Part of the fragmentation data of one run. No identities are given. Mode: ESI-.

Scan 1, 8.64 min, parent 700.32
- +++ (above 30% of base peak): 126.90
- ++ (5-30%): 312.29 / 313.30 / 405.08 / 456.27 / 496.28 / 641.58

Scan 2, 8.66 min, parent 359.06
- +++ (above 30% of base peak): 211.03 / 264.98 / 281.02 / 323.24 / 359.06
- ++ (5-30%): 301.21 / 327.00

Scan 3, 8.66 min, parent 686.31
- +++ (above 30% of base peak): 126.91
- ++ (5-30%): 312.29

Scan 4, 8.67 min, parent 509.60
- +++ (above 30% of base peak): 126.90 / 509.60

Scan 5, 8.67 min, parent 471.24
- +++ (above 30% of base peak): 126.91 / 255.24

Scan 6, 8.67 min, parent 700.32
- +++ (above 30% of base peak): 126.90 / 312.29
- ++ (5-30%): 305.00 / 313.30 / 476.27 / 516.29

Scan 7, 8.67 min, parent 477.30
- +++ (above 30% of base peak): 477.31
- ++ (5-30%): 126.91 / 477.36

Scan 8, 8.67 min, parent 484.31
- +++ (above 30% of base peak): 312.29
- ++ (5-30%): 103.04

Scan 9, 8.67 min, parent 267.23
- +++ (above 30% of base peak): 267.23

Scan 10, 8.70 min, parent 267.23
- +++ (above 30% of base peak): 267.23
- ++ (5-30%): 163.32
- + (below 5%): 267.26

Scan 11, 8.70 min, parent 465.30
- +++ (above 30% of base peak): 407.27 / 465.30
- ++ (5-30%): 126.90 / 389.25
- + (below 5%): 185.06 / 390.26 / 405.28

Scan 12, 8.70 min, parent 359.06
- +++ (above 30% of base peak): 211.03 / 264.98 / 301.21 / 359.07

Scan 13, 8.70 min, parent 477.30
- +++ (above 30% of base peak): 477.30
- ++ (5-30%): 126.90 / 477.36

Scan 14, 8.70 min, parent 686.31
- +++ (above 30% of base peak): 126.90
- ++ (5-30%): 172.84 / 253.22

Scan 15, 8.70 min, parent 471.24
- +++ (above 30% of base peak): 126.90 / 207.14 / 392.25

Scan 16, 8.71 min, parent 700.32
- +++ (above 30% of base peak): 126.90 / 312.29
- ++ (5-30%): 312.28 / 313.29 / 476.28 / 641.58

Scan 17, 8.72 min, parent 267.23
- +++ (above 30% of base peak): 267.23
- + (below 5%): 149.80

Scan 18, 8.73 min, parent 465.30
- +++ (above 30% of base peak): 407.27 / 465.30
- ++ (5-30%): 126.91 / 389.26
- + (below 5%): 390.26 / 408.27

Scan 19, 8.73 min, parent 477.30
- +++ (above 30% of base peak): 477.30 / 477.36
- ++ (5-30%): 389.26

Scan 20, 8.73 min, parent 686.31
- +++ (above 30% of base peak): 126.90

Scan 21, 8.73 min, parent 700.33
- +++ (above 30% of base peak): 126.90 / 312.29
- ++ (5-30%): 313.30 / 394.30 / 476.27 / 496.29 / 516.28 / 562.29 / 641.57

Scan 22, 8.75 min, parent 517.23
- +++ (above 30% of base peak): 126.91
- ++ (5-30%): 473.39

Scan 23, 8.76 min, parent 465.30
- +++ (above 30% of base peak): 389.25 / 407.27 / 465.30
- ++ (5-30%): 126.91 / 185.06 / 447.21 / 465.27

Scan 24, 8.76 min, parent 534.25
- +++ (above 30% of base peak): 126.90 / 473.38
- ++ (5-30%): 312.29 / 474.39 / 475.38 / 476.39 / 486.99

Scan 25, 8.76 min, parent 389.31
- +++ (above 30% of base peak): 330.29

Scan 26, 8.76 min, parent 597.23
- +++ (above 30% of base peak): 126.90 / 267.23
- ++ (5-30%): 268.23
- + (below 5%): 534.34

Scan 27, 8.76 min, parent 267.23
- +++ (above 30% of base peak): 267.23

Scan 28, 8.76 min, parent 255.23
- +++ (above 30% of base peak): 255.23

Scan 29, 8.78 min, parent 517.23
- +++ (above 30% of base peak): 126.91
- ++ (5-30%): 325.14
- + (below 5%): 218.09

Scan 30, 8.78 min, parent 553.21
- +++ (above 30% of base peak): 126.91

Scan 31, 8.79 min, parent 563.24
- +++ (above 30% of base peak): 126.90
- ++ (5-30%): 172.91
- + (below 5%): 255.23 / 256.23

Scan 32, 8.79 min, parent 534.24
- +++ (above 30% of base peak): 126.90
- ++ (5-30%): 135.01 / 312.29 / 313.30 / 473.39 / 474.39 / 475.38

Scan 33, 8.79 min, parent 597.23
- +++ (above 30% of base peak): 126.90
- ++ (5-30%): 267.23

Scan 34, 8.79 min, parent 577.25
- +++ (above 30% of base peak): 126.91

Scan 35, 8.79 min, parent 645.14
- +++ (above 30% of base peak): 126.91
- + (below 5%): 254.25

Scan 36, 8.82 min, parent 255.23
- +++ (above 30% of base peak): 255.23

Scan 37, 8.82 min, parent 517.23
- +++ (above 30% of base peak): 126.91

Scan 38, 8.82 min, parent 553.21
- +++ (above 30% of base peak): 126.91

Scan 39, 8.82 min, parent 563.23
- +++ (above 30% of base peak): 126.91
- + (below 5%): 172.91 / 255.23

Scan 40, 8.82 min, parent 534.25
- +++ (above 30% of base peak): 126.91 / 473.38
- ++ (5-30%): 312.29 / 474.39 / 475.38

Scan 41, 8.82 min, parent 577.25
- +++ (above 30% of base peak): 126.90

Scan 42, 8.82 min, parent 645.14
- +++ (above 30% of base peak): 126.90
- + (below 5%): 127.00 / 191.10 / 227.20 / 254.25

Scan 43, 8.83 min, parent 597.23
- +++ (above 30% of base peak): 126.90
- ++ (5-30%): 267.23
- + (below 5%): 239.08 / 269.25 / 533.35

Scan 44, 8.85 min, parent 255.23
- +++ (above 30% of base peak): 255.23

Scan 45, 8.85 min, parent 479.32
- +++ (above 30% of base peak): 479.32
- + (below 5%): 112.99 / 479.67

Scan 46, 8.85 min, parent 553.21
- +++ (above 30% of base peak): 126.90
- + (below 5%): 105.68

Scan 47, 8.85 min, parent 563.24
- +++ (above 30% of base peak): 126.91
- + (below 5%): 172.91 / 255.24

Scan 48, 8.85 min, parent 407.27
- +++ (above 30% of base peak): 389.25 / 390.26 / 407.26

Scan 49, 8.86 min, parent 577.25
- +++ (above 30% of base peak): 126.91
- + (below 5%): 481.33

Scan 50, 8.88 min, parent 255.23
- +++ (above 30% of base peak): 255.23
- + (below 5%): 237.22

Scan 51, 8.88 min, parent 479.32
- +++ (above 30% of base peak): 479.32
- ++ (5-30%): 104.61 / 126.91

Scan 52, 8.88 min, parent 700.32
- +++ (above 30% of base peak): 126.90 / 312.29 / 313.30
- ++ (5-30%): 167.07 / 181.09 / 255.23 / 456.27 / 496.28 / 641.39 / 641.57

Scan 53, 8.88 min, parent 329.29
- +++ (above 30% of base peak): 329.29
- ++ (5-30%): 311.28 / 313.26
- + (below 5%): 287.24 / 312.28 / 314.26

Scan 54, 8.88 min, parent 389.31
- +++ (above 30% of base peak): 329.29 / 389.10

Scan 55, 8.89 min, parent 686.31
- +++ (above 30% of base peak): 126.90
- ++ (5-30%): 255.23 / 312.29 / 312.30

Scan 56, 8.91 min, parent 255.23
- +++ (above 30% of base peak): 255.23
- + (below 5%): 237.22 / 255.21 / 255.25

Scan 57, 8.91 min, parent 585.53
- +++ (above 30% of base peak): 255.23
- ++ (5-30%): 256.24
- + (below 5%): 126.91

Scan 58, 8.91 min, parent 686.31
- +++ (above 30% of base peak): 126.91
- ++ (5-30%): 255.23 / 256.23 / 312.29 / 641.37

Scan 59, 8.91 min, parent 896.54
- +++ (above 30% of base peak): 255.23
- ++ (5-30%): 256.24
- + (below 5%): 126.91 / 257.24

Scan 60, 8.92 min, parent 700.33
- +++ (above 30% of base peak): 255.23 / 312.29
- ++ (5-30%): 126.91 / 256.24 / 285.00 / 313.29 / 476.28 / 496.29 / 516.29 / 641.58

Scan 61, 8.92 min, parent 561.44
- +++ (above 30% of base peak): 255.23
- ++ (5-30%): 126.91 / 256.24 / 305.20 / 305.25
- + (below 5%): 116.93 / 229.18 / 257.24 / 306.19 / 306.25

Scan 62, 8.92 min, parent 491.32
- +++ (above 30% of base peak): 491.32
- ++ (5-30%): 126.90 / 255.23

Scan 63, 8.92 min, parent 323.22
- +++ (above 30% of base peak): 255.23

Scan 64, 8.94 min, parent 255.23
- +++ (above 30% of base peak): 255.23
- + (below 5%): 237.22 / 255.25

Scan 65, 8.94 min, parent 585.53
- +++ (above 30% of base peak): 255.23
- ++ (5-30%): 256.24

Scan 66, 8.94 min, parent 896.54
- +++ (above 30% of base peak): 255.23
- ++ (5-30%): 256.24
- + (below 5%): 126.90 / 257.24

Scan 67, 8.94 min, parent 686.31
- +++ (above 30% of base peak): 126.90 / 255.23 / 312.29
- ++ (5-30%): 516.29 / 641.56

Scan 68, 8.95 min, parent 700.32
- +++ (above 30% of base peak): 126.91 / 255.23 / 312.29
- ++ (5-30%): 264.99 / 305.01 / 313.29 / 456.27 / 476.28 / 496.28 / 516.29

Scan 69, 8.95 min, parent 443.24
- +++ (above 30% of base peak): 125.06 / 366.16

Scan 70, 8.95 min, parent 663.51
- +++ (above 30% of base peak): 126.90 / 255.23 / 407.27
- ++ (5-30%): 256.24 / 257.24 / 408.27 / 618.49
- + (below 5%): 243.05 / 409.26 / 556.37

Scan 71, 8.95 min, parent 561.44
- +++ (above 30% of base peak): 255.23
- ++ (5-30%): 126.90 / 256.24
- + (below 5%): 206.00 / 303.23 / 304.24 / 305.20 / 305.23 / 305.25 / 306.20

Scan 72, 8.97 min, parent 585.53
- +++ (above 30% of base peak): 255.23
- ++ (5-30%): 256.24
- + (below 5%): 126.91 / 257.24

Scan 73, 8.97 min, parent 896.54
- +++ (above 30% of base peak): 255.23
- ++ (5-30%): 256.24
- + (below 5%): 126.91 / 257.24

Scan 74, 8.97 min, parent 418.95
- +++ (above 30% of base peak): 255.23 / 256.24
- + (below 5%): 112.99 / 113.62 / 126.91 / 257.24 / 322.23 / 359.06 / 391.32

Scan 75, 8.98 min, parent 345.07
- +++ (above 30% of base peak): 126.91 / 345.07

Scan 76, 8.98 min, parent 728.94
- +++ (above 30% of base peak): 126.91 / 255.23
- ++ (5-30%): 256.24
- + (below 5%): 225.17 / 256.21 / 319.00 / 345.00 / 473.38 / 520.95

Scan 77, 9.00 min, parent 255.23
- +++ (above 30% of base peak): 255.23
- + (below 5%): 237.22

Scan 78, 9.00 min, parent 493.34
- +++ (above 30% of base peak): 493.34
- ++ (5-30%): 126.91 / 255.23 / 363.19
- + (below 5%): 354.85 / 368.36 / 435.30

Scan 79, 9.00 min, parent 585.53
- +++ (above 30% of base peak): 255.23
- ++ (5-30%): 256.24
- + (below 5%): 126.91

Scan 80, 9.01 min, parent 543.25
- +++ (above 30% of base peak): 126.91
- ++ (5-30%): 256.23

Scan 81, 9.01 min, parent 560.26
- +++ (above 30% of base peak): 126.91 / 255.23
- ++ (5-30%): 256.24 / 303.23 / 305.24
- + (below 5%): 304.24 / 305.19 / 305.20

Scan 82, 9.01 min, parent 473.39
- +++ (above 30% of base peak): 126.90 / 377.30 / 387.27 / 473.38

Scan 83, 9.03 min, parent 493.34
- +++ (above 30% of base peak): 493.34
- ++ (5-30%): 126.91 / 255.23 / 363.19

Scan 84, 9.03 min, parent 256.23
- +++ (above 30% of base peak): 255.23
- ++ (5-30%): 256.24
- + (below 5%): 257.24

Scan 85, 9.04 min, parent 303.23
- +++ (above 30% of base peak): 256.24 / 303.23
- ++ (5-30%): 255.23
- + (below 5%): 219.09

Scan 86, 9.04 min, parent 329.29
- +++ (above 30% of base peak): 329.29
- ++ (5-30%): 313.26
- + (below 5%): 269.24 / 269.25 / 311.28

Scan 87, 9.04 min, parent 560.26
- +++ (above 30% of base peak): 126.91 / 255.23
- ++ (5-30%): 256.24 / 303.23
- + (below 5%): 256.13 / 305.25 / 363.18

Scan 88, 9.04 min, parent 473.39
- +++ (above 30% of base peak): 473.39
- ++ (5-30%): 219.09

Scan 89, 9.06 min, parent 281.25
- +++ (above 30% of base peak): 281.25
- + (below 5%): 184.53

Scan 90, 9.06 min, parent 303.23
- +++ (above 30% of base peak): 256.24 / 303.23
- ++ (5-30%): 219.09 / 255.23
- + (below 5%): 257.24 / 289.17

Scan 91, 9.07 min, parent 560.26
- +++ (above 30% of base peak): 126.91 / 255.23
- ++ (5-30%): 256.23 / 256.24 / 281.25 / 303.23 / 305.20
- + (below 5%): 142.05

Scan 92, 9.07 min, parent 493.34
- +++ (above 30% of base peak): 493.33
- ++ (5-30%): 255.23 / 363.19

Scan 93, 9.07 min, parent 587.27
- +++ (above 30% of base peak): 255.23
- ++ (5-30%): 126.91 / 256.24
- + (below 5%): 257.24

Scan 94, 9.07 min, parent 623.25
- +++ (above 30% of base peak): 126.90
- ++ (5-30%): 101.21 / 214.84 / 255.23 / 256.24

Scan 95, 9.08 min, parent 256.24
- +++ (above 30% of base peak): 256.24
- + (below 5%): 237.22

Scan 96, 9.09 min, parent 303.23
- +++ (above 30% of base peak): 256.23 / 303.23
- + (below 5%): 158.02 / 255.23 / 257.23 / 257.24 / 302.96

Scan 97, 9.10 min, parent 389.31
- +++ (above 30% of base peak): 329.29 / 330.28

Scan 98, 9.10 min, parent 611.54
- +++ (above 30% of base peak): 281.25
- ++ (5-30%): 282.25
- + (below 5%): 126.91 / 255.23 / 283.25 / 331.27 / 533.35

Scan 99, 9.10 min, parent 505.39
- +++ (above 30% of base peak): 126.90 / 505.39
- ++ (5-30%): 255.23

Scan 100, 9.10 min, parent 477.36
- +++ (above 30% of base peak): 126.91 / 185.06 / 298.92 / 415.36 / 417.34 / 475.39 / 477.36

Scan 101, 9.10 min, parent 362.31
- +++ (above 30% of base peak): 281.25 / 303.23

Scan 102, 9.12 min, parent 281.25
- +++ (above 30% of base peak): 281.25

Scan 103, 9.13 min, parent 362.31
- +++ (above 30% of base peak): 281.25 / 303.24 / 304.23
- ++ (5-30%): 303.21 / 321.25

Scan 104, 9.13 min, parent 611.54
- +++ (above 30% of base peak): 281.25
- ++ (5-30%): 282.25
- + (below 5%): 126.91 / 283.26

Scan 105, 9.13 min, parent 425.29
- +++ (above 30% of base peak): 126.91 / 150.06 / 257.24 / 365.16 / 381.31

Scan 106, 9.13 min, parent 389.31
- +++ (above 30% of base peak): 329.30

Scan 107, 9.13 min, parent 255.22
- +++ (above 30% of base peak): 255.23

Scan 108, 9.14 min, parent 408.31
- +++ (above 30% of base peak): 389.25 / 390.26
- ++ (5-30%): 126.90 / 152.97 / 391.25 / 408.27

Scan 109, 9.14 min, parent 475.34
- +++ (above 30% of base peak): 126.91 / 221.08 / 473.39

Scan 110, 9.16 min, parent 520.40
- +++ (above 30% of base peak): 126.90 / 281.25 / 460.38 / 473.39
- ++ (5-30%): 219.09 / 239.08 / 388.00 / 461.38 / 474.39

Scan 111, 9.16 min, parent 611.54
- +++ (above 30% of base peak): 281.25
- ++ (5-30%): 282.25
- + (below 5%): 126.91 / 255.23 / 283.25 / 533.34

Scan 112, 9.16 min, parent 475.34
- +++ (above 30% of base peak): 473.39
- ++ (5-30%): 126.90 / 475.37

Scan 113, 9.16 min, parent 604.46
- +++ (above 30% of base peak): 126.91 / 281.25 / 604.42 / 604.46
- ++ (5-30%): 255.23 / 283.26 / 602.42

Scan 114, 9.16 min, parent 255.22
- +++ (above 30% of base peak): 255.23
- + (below 5%): 237.22

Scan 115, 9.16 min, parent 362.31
- +++ (above 30% of base peak): 281.25 / 282.25 / 303.23

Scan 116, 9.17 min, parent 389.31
- +++ (above 30% of base peak): 329.29

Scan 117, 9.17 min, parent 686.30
- +++ (above 30% of base peak): 126.91 / 255.23 / 281.25 / 312.29 / 641.57
- ++ (5-30%): 303.23 / 407.27 / 476.27 / 641.54

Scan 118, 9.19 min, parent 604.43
- +++ (above 30% of base peak): 126.90 / 604.42
- ++ (5-30%): 281.25 / 282.25 / 604.46
- + (below 5%): 255.23 / 269.25 / 527.01 / 580.25 / 602.44

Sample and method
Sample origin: Asparagopsis taxiformis
MS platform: Bruker timsTOF
Preparation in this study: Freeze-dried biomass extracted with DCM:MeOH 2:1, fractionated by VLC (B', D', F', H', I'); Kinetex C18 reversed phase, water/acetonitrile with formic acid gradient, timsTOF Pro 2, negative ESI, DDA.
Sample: sampling year: 2023; time: Summer; material: gametophyte thalli; fractiontype: D'
Dataset: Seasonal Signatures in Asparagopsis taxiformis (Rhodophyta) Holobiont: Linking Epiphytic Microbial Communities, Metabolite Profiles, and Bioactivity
